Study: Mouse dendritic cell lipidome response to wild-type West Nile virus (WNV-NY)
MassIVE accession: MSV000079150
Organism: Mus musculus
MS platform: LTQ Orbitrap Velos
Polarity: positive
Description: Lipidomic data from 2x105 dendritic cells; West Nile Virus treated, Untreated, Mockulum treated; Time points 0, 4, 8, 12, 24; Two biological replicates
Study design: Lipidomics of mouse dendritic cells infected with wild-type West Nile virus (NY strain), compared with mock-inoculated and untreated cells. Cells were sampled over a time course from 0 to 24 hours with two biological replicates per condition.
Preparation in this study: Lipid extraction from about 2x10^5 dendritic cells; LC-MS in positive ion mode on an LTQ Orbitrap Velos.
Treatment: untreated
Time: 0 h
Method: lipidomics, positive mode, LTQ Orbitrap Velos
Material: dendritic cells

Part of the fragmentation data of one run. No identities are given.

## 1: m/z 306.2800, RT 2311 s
strong (>30%): 194.1029 234.1250 242.2331 250.2166 271.3238 275.3073 289.2397 297.3564
medium (5-30%): 95.0498 171.0651

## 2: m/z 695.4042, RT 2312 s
strong (>30%): 637.3475
medium (5-30%): 353.1904 581.2841 695.4012
weak (<5%): 90.8877 105.1373 340.1158 525.2145 535.2903 654.2731

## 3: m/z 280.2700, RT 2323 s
strong (>30%): 245.2292 263.2398 280.2667
medium (5-30%): 95.0867 109.1024 123.1182
weak (<5%): 114.0926 128.1084 165.1656 179.1814

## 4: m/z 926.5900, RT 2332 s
strong (>30%): 386.8916 629.2542 643.3677 678.5541 681.5485 771.2329 786.1486 811.7911 860.7700 909.1964

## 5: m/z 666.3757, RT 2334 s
strong (>30%): 509.1902 621.3166
medium (5-30%): 271.2085 279.1172 335.1805 453.1273 565.2540
weak (<5%): 215.1452 223.0542 433.1584

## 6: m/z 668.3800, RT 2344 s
strong (>30%): 623.3231
medium (5-30%): 510.1939 511.1962 567.2593 622.3196
weak (<5%): 279.1172 280.1203 337.1870 455.1323 566.2566

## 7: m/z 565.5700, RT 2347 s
strong (>30%): 279.1166 453.1281 509.1898
medium (5-30%): 159.0827 215.1456 223.0549 243.1758 271.2092 335.1806 377.0949

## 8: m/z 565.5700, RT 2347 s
strong (>30%): 282.2719 509.2062
medium (5-30%): 271.2214 279.1988 335.1959 453.1873
weak (<5%): 215.2570 241.1645 243.2231 510.2007

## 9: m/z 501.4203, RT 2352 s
strong (>30%): 445.2941 483.4218 484.4957
medium (5-30%): 389.1531 397.3085 429.5076 430.5057 456.4631 466.4011 492.7246

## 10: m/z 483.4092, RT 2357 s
strong (>30%): 95.0866 97.1023 109.1023 121.1024 135.1182 275.2760 293.2868 303.2714 321.2822 357.3036

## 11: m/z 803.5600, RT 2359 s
strong (>30%): 219.2046 220.1481 786.5718
medium (5-30%): 221.1419 291.3395 299.7685 349.3352 407.1964 747.5109 785.4297

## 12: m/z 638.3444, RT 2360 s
strong (>30%): 582.2505
medium (5-30%): 337.0263 353.1913 354.1950 393.0921 394.0935 525.1855 526.1879 581.2482
weak (<5%): 509.1602
